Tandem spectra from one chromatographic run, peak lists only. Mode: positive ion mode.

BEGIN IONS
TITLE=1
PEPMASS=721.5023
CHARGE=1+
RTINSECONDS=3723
704.6704 3
703.7314 14
702.7177 4
663.5786 4
661.5898 3
597.5681 7
580.6176 49
579.7381 6
184.9739 14
183.9655 100
END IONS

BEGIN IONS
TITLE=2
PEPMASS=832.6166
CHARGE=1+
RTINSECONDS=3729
814.6981 17
789.6187 3
691.6558 4
633.5966 4
474.3953 100
472.3918 9
446.3727 35
420.3535 4
387.3029 7
359.2376 14
END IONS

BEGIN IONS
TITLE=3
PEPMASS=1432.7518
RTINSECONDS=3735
1414.6299 100
1373.1942 44
1344.3910 55
1301.8956 43
1226.4330 53
1218.9021 54
970.8297 43
812.8540 51
778.8804 74
635.2634 38
END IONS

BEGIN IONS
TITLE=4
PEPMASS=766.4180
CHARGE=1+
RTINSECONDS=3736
723.5275 25
707.4965 15
668.4724 14
322.3464 7
295.3181 7
294.3143 10
184.0727 100
164.0080 25
146.9814 17
120.9657 15
END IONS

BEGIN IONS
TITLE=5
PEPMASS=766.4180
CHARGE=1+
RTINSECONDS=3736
748.8380 8
723.6038 100
707.5813 74
668.5839 24
642.7130 4
641.7724 8
625.6217 30
428.4457 5
406.3229 4
183.9837 16
END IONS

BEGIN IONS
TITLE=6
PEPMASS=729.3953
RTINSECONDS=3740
712.2975 100
711.1145 14
669.6877 21
391.3807 22
390.3263 24
352.3891 30
351.3379 17
342.0989 18
334.3756 16
333.2323 14
END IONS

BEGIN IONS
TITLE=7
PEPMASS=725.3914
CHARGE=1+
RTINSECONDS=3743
708.5237 34
707.7884 10
706.6014 3
351.3632 100
340.0115 26
333.3625 26
END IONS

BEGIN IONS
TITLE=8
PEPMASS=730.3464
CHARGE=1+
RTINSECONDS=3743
730.3501 100
666.3018 28
479.3786 26
464.7167 27
443.8453 26
378.8566 26
378.8173 26
340.6853 29
303.1635 29
127.0641 26
END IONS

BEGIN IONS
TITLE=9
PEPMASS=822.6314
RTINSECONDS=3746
822.6348 32
779.5541 10
763.5585 100
681.5771 22
659.5955 10
639.5665 19
617.5844 23
184.0728 71
164.0080 16
146.9815 16
END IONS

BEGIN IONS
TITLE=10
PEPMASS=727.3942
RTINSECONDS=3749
710.4254 97
709.7039 27
668.6489 24
353.3172 70
352.3548 39
351.3368 100
341.9782 21
341.0825 20
334.3524 17
333.2153 22
END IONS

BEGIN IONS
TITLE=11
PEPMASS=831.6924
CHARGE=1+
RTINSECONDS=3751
813.7499 38
788.6633 41
787.6801 5
708.7156 3
690.6898 6
669.7629 16
668.7535 3
414.3494 3
184.0218 100
END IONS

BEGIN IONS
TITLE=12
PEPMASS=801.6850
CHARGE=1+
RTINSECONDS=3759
784.7245 13
783.7593 4
759.5509 10
661.6216 10
184.9410 12
183.9797 100
END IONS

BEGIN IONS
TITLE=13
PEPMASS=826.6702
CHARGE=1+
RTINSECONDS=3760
810.8077 25
785.6416 36
769.6606 10
769.0356 6
687.7030 39
666.7660 10
643.7348 7
629.6331 27
184.9883 19
184.0107 100
END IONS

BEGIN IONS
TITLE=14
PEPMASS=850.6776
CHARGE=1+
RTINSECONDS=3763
850.6714 100
667.6185 2
185.0767 2
184.0730 53
124.9996 2
END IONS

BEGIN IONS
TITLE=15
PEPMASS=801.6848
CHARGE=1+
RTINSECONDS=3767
783.6655 13
660.6355 22
659.6724 3
184.9340 3
183.9815 100
END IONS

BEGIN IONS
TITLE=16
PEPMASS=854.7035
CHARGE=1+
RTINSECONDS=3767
795.6051 12
671.6122 100
670.6075 12
186.0770 3
185.0767 7
184.0728 55
167.9790 4
146.9816 7
124.9994 4
120.9655 3
END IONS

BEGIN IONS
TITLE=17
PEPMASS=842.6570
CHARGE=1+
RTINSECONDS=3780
824.8544 5
824.0194 2
799.6206 3
784.7341 2
783.6888 7
782.7487 3
680.7240 3
657.7057 9
184.8236 2
183.9928 100
END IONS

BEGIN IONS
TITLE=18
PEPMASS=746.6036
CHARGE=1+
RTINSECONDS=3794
728.7369 5
703.5495 7
605.6249 68
183.9980 100
END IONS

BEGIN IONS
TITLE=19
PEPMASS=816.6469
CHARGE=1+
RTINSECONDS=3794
800.7047 3
799.6136 8
759.6603 9
758.7007 8
757.8901 3
719.6891 4
676.7808 2
632.6815 9
184.9937 18
184.0055 100
END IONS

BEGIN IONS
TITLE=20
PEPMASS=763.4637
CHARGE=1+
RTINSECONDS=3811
746.2773 26
665.6515 11
622.6929 14
621.6633 14
506.1465 11
407.4268 100
389.3997 46
321.9833 26
283.0092 12
184.0125 31
END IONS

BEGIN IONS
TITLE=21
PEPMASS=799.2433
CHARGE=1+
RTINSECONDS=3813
781.7331 16
780.7671 16
756.6866 11
755.6600 16
740.6662 33
739.6221 100
738.6705 13
658.7861 8
657.6432 19
183.9820 64
END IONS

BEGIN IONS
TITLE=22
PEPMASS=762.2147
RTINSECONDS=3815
417.0331 8
357.0672 7
343.0147 10
283.0474 12
282.0508 6
281.0502 10
221.0838 7
185.0765 12
184.0728 100
149.0444 7
END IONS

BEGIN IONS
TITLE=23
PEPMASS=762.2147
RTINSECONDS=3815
620.7256 100
507.1860 62
506.2004 42
505.1933 64
433.1324 27
431.1463 34
283.0577 71
282.0782 35
281.0758 47
184.0385 57
END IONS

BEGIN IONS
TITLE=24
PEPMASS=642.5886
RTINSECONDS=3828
624.6179 48
456.4654 83
455.4636 55
400.4060 69
399.4010 100
354.3994 31
353.3974 40
292.2994 35
278.2845 55
264.2680 98
END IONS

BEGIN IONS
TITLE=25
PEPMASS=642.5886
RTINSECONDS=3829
625.5701 63
624.6927 100
607.5801 52
584.4300 14
455.5245 15
383.3120 14
355.2730 15
343.3042 19
342.3766 22
341.3452 27
END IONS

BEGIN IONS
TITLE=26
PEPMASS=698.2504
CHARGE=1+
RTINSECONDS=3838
369.1210 15
299.0608 19
295.1025 33
281.0504 44
239.0945 20
225.0423 42
221.0840 100
207.0319 30
149.0446 34
147.0654 22
END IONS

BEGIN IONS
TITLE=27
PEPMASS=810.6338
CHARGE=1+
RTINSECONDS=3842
792.7415 16
751.6290 57
750.7240 11
669.6863 100
630.6866 17
474.4363 77
472.4055 10
419.3946 15
392.3229 32
337.3030 10
END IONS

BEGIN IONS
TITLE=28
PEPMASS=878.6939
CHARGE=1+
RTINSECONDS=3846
860.7742 3
819.6529 16
818.6705 5
796.7234 5
737.7073 99
736.7480 9
735.7479 4
695.6351 4
592.5460 4
183.9637 100
END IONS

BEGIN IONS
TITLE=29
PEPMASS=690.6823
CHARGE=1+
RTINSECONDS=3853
673.7267 39
672.7506 92
671.8196 11
632.7368 78
630.6534 16
579.4889 42
565.4161 100
549.5554 15
453.3121 15
184.0442 26
END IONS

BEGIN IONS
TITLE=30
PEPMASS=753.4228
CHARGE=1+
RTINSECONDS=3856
736.3219 26
734.9349 2
379.3829 100
361.4095 37
340.0333 22
END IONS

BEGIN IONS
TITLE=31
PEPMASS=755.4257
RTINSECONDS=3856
738.4690 42
737.8563 20
381.4082 74
380.4175 53
379.3745 100
363.4138 26
362.3998 22
361.3918 36
342.0011 19
340.0943 18
END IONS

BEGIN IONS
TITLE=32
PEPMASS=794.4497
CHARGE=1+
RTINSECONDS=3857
307.2988 4
264.2677 3
185.0762 3
184.0728 100
164.0079 9
146.9814 16
124.9995 7
120.9658 12
97.1007 3
95.0849 4
END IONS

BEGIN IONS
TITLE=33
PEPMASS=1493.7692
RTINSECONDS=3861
1477.4194 42
1476.1544 29
1464.0662 36
1333.7166 37
895.6495 42
893.5024 81
891.6003 100
877.5820 88
875.5078 41
873.5604 41
END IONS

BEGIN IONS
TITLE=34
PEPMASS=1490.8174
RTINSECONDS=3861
1473.4502 74
1472.6986 77
1429.1545 32
1236.6555 31
1209.6797 37
900.5852 32
899.4943 95
874.5129 100
873.7002 63
672.5973 31
END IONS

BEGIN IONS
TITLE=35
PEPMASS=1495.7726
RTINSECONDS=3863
1478.2965 100
1477.4194 40
1436.1555 40
923.5959 41
922.8815 41
899.5685 45
897.5120 81
873.5450 33
776.7288 33
721.7568 32
END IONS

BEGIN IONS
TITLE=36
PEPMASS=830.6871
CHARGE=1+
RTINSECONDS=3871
812.7638 8
787.5599 10
771.4031 8
689.7043 33
688.7623 5
687.7208 2
631.6563 2
185.9624 8
184.9667 22
183.9746 100
END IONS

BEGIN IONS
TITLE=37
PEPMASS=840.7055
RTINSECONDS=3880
840.7000 25
781.6262 100
660.6547 33
657.6334 69
656.6295 13
294.3059 16
293.3027 52
292.2991 49
184.0729 24
146.9815 15
END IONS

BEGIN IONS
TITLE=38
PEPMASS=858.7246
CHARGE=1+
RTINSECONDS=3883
858.7159 38
840.6642 33
816.6037 16
815.5933 100
799.5344 14
717.5836 18
673.5829 21
496.3492 12
474.3425 25
183.9488 14
END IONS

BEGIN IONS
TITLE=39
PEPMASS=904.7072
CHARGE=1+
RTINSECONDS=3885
887.7775 12
886.8572 18
846.8132 7
845.6917 17
844.7875 20
822.7103 7
763.8188 11
710.9691 8
592.4541 9
183.9704 100
END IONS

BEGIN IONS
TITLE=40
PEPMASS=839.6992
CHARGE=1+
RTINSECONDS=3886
780.6212 68
659.6514 11
656.6297 100
634.6486 7
293.3026 27
292.2991 44
280.2993 8
265.2713 8
264.2681 14
146.9815 24
END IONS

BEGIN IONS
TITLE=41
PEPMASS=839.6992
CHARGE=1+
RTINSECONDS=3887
781.3953 3
780.7056 100
780.0145 7
677.7643 16
676.7527 5
661.7568 4
659.7784 38
658.8817 12
656.7576 3
647.7521 2
END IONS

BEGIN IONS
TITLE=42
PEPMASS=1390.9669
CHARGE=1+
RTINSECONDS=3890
1373.2469 79
1372.3304 99
1355.1298 36
871.4969 70
826.7310 41
817.2999 65
728.6667 100
727.6223 57
686.4861 37
685.7559 36
END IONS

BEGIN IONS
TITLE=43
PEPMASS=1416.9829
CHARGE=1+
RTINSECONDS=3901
1398.9130 15
897.6107 27
879.5858 16
871.5665 79
869.3685 21
853.6641 52
843.4788 100
825.4547 40
817.6173 21
799.4911 14
END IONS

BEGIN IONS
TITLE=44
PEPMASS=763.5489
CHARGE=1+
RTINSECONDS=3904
745.7551 27
744.7896 13
664.4803 21
639.6492 11
622.6893 100
621.6819 24
578.5966 27
407.4468 19
184.9941 18
183.9761 83
END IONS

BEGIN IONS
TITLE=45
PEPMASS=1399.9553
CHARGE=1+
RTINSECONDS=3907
1382.2257 100
1339.9181 45
876.4225 33
852.6125 33
851.6976 34
850.6437 37
825.5045 70
797.7289 38
575.6205 63
547.5607 64
END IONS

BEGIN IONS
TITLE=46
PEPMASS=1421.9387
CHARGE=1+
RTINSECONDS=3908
876.5951 47
875.6035 65
850.5704 73
849.5759 97
848.5833 68
847.5536 100
822.5449 39
821.5348 59
575.5870 31
573.6226 33
END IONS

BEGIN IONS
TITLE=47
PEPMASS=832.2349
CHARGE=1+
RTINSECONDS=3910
415.0360 23
355.0691 100
341.0172 29
299.0610 24
285.0092 14
281.0506 51
221.0841 49
184.0730 18
149.0446 24
147.0654 15
END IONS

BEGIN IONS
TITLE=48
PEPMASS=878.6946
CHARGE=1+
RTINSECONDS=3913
860.8261 4
819.6871 34
818.6833 38
817.7728 3
796.7318 3
755.6628 3
737.7356 45
736.8459 2
592.5845 5
183.9771 100
END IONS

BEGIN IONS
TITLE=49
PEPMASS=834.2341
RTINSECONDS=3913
791.5915 29
417.0337 20
357.0670 69
356.0698 50
355.0691 100
299.0610 21
283.0476 19
281.0506 45
221.0840 50
149.0446 22
END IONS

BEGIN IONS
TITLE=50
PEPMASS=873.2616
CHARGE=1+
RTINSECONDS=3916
855.7099 40
854.7524 39
829.6826 20
814.6628 38
813.7202 48
812.5242 15
688.7701 19
687.7231 37
599.5273 100
183.9717 40
END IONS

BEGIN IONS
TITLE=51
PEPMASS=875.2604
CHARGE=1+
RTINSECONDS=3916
857.8172 7
856.8321 10
831.6994 10
816.6374 64
815.6750 100
734.7115 8
733.7225 14
690.6803 14
689.7366 9
601.5787 30
END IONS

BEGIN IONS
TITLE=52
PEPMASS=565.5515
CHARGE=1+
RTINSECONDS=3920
309.2662 100
297.2505 50
291.2726 51
253.2445 44
197.1005 21
183.1046 26
169.0464 27
155.0628 27
141.0428 19
127.0123 21
END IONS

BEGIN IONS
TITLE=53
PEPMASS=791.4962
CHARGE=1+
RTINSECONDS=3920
774.5174 14
773.8602 9
650.6876 12
649.7344 20
606.6464 63
605.6405 10
435.4753 100
417.5036 49
321.9978 21
184.0029 18
END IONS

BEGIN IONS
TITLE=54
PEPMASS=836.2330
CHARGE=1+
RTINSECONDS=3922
792.5924 54
357.0663 100
356.0692 46
355.0693 62
283.0476 48
281.0499 40
221.0838 54
184.0731 44
164.0078 70
120.9657 43
END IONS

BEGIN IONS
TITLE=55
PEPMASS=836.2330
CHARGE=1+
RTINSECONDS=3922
793.6840 37
792.6713 74
777.6616 23
776.6239 24
476.4193 100
359.0599 22
358.0710 26
357.0784 66
356.0878 34
355.0610 38
END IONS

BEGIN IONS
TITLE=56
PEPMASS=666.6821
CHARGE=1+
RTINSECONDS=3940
648.6521 30
606.6466 16
554.3356 23
550.8627 13
542.4862 15
498.2749 27
497.2711 27
311.2935 100
309.2777 19
267.2861 20
END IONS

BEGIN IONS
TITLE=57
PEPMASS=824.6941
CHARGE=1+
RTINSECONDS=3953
765.5741 55
641.5836 14
619.6010 25
549.4868 6
186.0772 3
185.0766 8
184.0728 100
164.0082 2
146.9815 27
124.9996 2
END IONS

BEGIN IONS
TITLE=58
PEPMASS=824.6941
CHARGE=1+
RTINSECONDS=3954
807.6620 9
806.8533 7
765.6136 100
683.7260 5
579.5182 7
553.4988 15
551.4640 20
549.5099 66
525.4406 5
183.9778 5
END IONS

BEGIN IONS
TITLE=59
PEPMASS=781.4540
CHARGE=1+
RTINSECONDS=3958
764.3924 18
763.3817 3
407.4608 100
406.6767 6
389.4341 40
340.0331 19
END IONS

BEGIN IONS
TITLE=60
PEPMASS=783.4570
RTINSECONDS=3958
766.2747 63
724.6455 30
723.5186 52
409.4467 79
408.4890 50
407.4791 100
391.4363 29
390.4070 20
389.3461 44
341.9791 20
END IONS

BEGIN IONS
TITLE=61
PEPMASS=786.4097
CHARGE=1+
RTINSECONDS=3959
786.4125 10
423.3828 2
395.3505 25
392.2906 4
367.3190 3
339.2884 12
313.2726 3
184.0727 100
124.9996 3
END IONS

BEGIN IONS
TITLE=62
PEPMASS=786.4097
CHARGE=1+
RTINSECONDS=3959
768.7574 35
767.9333 10
476.4676 9
474.4464 16
448.3801 67
420.3593 22
395.3854 32
392.3344 100
364.3190 12
184.0085 54
END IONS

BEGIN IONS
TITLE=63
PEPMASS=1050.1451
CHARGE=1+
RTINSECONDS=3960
527.5854 5
526.5818 58
525.5787 100
524.5758 48
508.5723 3
507.5686 7
297.3340 9
296.3310 11
269.3029 9
268.2998 11
END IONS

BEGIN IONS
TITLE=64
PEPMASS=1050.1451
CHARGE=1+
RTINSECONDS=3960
526.5300 48
525.7227 100
524.9433 70
END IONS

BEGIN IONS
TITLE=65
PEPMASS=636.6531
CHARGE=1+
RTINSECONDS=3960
636.6555 9
618.6444 73
370.3945 20
369.3911 34
368.3880 14
285.2975 12
284.2939 9
268.2902 33
267.2871 100
266.2837 77
END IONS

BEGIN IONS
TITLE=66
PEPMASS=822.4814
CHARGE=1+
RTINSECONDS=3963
804.7651 13
779.6747 33
763.6355 82
698.7112 4
681.6670 6
642.6392 4
639.6431 6
551.6129 4
548.7110 5
183.9857 100
END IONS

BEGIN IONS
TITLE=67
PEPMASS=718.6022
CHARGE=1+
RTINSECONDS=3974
524.5745 18
184.0727 100
END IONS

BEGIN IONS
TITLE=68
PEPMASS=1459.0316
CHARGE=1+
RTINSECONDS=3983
899.6145 24
897.5020 29
885.5416 100
875.6917 24
871.4702 92
867.5314 50
858.6537 25
857.5579 33
853.4817 59
839.6832 26
END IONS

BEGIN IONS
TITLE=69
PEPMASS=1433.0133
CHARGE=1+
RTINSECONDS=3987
1415.4166 100
1414.3098 37
1375.7811 23
1372.3590 28
909.8672 30
908.8458 24
871.7743 24
858.6556 33
857.8853 31
849.7504 34
END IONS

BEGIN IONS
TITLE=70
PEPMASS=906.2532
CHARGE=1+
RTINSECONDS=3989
429.0874 24
359.0276 31
355.0688 72
341.0169 67
299.0606 19
281.0504 41
225.0423 19
221.0839 54
184.0728 100
149.0445 24
END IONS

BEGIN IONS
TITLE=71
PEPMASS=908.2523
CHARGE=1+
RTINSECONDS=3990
357.0668 42
356.0695 36
355.0688 73
343.0149 34
342.0173 32
341.0168 71
281.0501 47
221.0839 75
184.0728 100
149.0445 45
END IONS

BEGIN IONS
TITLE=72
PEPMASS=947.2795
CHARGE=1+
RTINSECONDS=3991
930.6532 11
929.8364 75
928.8986 100
911.8245 17
888.9158 37
887.7982 34
886.7449 16
865.8049 38
864.7416 23
665.5074 11
END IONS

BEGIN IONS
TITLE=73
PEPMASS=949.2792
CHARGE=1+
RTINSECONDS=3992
940.8560 19
932.7288 43
931.7914 100
930.8185 74
914.7644 18
890.9587 19
889.2082 13
866.7726 36
864.7849 32
578.8817 13
END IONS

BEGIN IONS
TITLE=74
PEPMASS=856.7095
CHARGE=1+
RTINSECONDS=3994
838.8184 3
796.5807 2
715.6852 18
592.5114 2
185.0214 2
183.9814 100
END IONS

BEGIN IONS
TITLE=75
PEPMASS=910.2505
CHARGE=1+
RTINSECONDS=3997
343.0147 40
341.0164 29
283.0478 26
281.0515 35
225.0430 24
223.0806 22
221.0839 50
184.0728 100
149.0443 46
147.0654 23
END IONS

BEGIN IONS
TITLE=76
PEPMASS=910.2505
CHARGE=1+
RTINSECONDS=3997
892.8424 28
433.0625 47
432.0913 44
431.0861 100
430.0915 52
429.0554 45
357.0548 57
356.0328 27
355.0815 41
342.9886 25
END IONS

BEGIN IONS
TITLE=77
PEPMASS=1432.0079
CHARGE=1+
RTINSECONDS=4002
1415.4655 51
1414.3409 70
1413.3274 100
1409.3357 36
1374.3629 37
1141.9341 53
1029.6360 39
879.8317 41
853.6415 48
851.6958 64
END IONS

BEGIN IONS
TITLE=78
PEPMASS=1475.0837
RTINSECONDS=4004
900.4692 100
899.5215 94
882.5309 63
881.5016 52
874.4557 27
873.4475 36
872.4767 82
871.4664 88
854.4551 58
853.4415 54
END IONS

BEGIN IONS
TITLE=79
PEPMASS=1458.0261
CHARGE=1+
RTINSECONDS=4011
1440.2504 100
883.5840 52
882.6196 45
881.5402 60
879.6234 68
857.5334 91
851.5728 43
604.7092 47
603.7449 45
602.5866 52
END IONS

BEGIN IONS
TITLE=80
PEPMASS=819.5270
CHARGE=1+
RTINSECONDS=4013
802.6636 10
801.8963 14
800.8465 5
695.7079 48
673.7290 41
634.7515 10
463.4811 100
445.5042 58
322.0012 19
183.9820 20
END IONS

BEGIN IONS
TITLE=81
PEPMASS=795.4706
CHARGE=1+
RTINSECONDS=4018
777.8140 47
776.9141 28
736.6216 62
735.6179 100
671.7127 27
670.7235 51
654.7115 30
648.7367 58
421.4556 80
183.9930 34
END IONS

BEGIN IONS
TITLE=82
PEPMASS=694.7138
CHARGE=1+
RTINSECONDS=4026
677.5474 25
676.6398 100
661.0388 9
659.7362 8
636.6807 87
635.5261 7
634.6069 7
631.6649 12
338.3829 13
337.3885 8
END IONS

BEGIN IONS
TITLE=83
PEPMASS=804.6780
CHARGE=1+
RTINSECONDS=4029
786.8190 5
745.6550 2
663.6289 5
619.7001 3
605.6485 33
184.9066 5
184.0186 100
END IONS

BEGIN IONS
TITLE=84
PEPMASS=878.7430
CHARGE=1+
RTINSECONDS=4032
861.7354 9
860.6916 3
819.7009 61
604.6113 2
603.6518 100
579.5831 69
END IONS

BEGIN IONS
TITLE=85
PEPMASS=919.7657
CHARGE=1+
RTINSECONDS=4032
832.5865 6
736.6456 4
715.6577 4
639.1398 23
550.5898 9
512.0173 3
330.1570 4
185.0762 4
184.0727 100
146.9816 17
END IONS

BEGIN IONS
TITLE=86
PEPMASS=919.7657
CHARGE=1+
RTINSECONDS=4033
902.8396 27
901.8512 100
900.9843 63
884.2763 29
861.7397 61
860.7117 65
859.6772 73
736.6865 35
639.2624 94
550.6536 41
END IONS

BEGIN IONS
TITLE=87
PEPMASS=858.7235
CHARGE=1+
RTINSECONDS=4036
858.7109 100
840.8073 7
717.6918 30
602.4871 6
601.4932 9
575.5225 5
281.1507 5
185.9459 5
184.9509 14
183.9691 67
END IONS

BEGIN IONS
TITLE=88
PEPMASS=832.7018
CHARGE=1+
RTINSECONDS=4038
815.8165 3
814.8493 11
814.1780 3
773.5903 5
691.7071 36
647.6215 4
355.0748 4
185.9554 8
184.9477 24
183.9731 100
END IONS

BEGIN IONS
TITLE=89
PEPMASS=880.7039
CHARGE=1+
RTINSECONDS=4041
837.7203 8
821.6833 79
820.7095 100
819.6311 7
739.7081 7
605.6718 16
604.5798 12
581.5942 7
580.5319 7
183.9610 60
END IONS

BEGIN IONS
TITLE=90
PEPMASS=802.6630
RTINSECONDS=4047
785.7795 3
784.8202 13
783.8389 7
766.8877 3
759.6573 4
743.6831 3
742.8092 3
661.6834 18
603.5356 5
183.9747 100
END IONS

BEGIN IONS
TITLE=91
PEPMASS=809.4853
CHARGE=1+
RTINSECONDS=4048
792.3521 18
791.0884 3
435.4154 100
417.4630 54
339.9903 17
319.3574 2
END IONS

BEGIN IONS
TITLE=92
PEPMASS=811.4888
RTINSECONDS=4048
794.5994 25
793.7658 27
751.5297 23
437.4510 84
436.4814 88
435.4550 100
419.4274 42
418.4656 40
417.4550 52
340.0060 24
END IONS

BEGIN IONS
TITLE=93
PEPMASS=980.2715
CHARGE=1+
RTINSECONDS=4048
415.0358 38
359.0276 43
355.0690 74
341.0170 93
299.0607 42
281.0504 100
225.0424 35
221.0839 81
149.0446 51
147.0653 30
END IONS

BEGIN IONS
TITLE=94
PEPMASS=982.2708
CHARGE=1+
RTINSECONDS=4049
359.0274 40
355.0690 62
343.0149 38
341.0169 77
299.0607 43
281.0503 100
225.0423 41
221.0837 93
149.0444 61
147.0652 39
END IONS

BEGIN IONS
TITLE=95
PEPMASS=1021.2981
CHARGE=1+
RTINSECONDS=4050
1004.0875 81
1003.0986 100
977.6912 21
962.8557 55
961.9678 31
961.0149 24
658.8405 24
613.7219 81
585.6780 30
497.7475 21
END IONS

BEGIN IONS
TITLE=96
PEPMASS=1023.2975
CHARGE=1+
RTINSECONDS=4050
1005.9226 100
1004.9944 53
978.2649 15
963.9526 43
963.1237 25
961.0203 12
881.0076 14
878.6357 19
853.9327 24
853.1435 13
END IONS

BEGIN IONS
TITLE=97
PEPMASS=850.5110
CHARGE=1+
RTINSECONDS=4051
791.5917 35
674.9423 3
667.5967 11
645.6161 13
576.5087 4
400.9962 7
274.9673 5
184.0728 100
146.9814 22
124.9993 3
END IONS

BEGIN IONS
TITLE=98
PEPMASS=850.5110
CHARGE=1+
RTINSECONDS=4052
832.9148 6
831.9441 3
807.6710 7
791.6500 100
790.8595 5
709.6943 3
651.6102 7
577.5054 3
576.5947 9
183.9436 6
END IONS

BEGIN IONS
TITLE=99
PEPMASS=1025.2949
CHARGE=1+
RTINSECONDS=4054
1008.1931 71
1007.1522 100
967.0916 17
965.9696 33
965.1686 22
964.4863 17
963.1624 19
878.9570 14
730.5891 21
729.5897 30
END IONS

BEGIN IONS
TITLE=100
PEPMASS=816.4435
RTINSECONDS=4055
799.8033 7
798.7764 23
797.7675 6
757.5475 15
675.7378 100
631.6282 12
478.5238 9
477.5839 9
185.0899 7
184.0186 85
END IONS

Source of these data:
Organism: Homo sapiens
MS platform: LTQ Orbitrap Velos
Preparation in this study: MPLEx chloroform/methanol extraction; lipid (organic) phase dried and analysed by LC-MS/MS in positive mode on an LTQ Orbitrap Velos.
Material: Calu-3 2B4 cells
Method: lipidomics, positive mode
Treatment: MERS-CoV delta16 mutant infection
Time: 0 hours
Data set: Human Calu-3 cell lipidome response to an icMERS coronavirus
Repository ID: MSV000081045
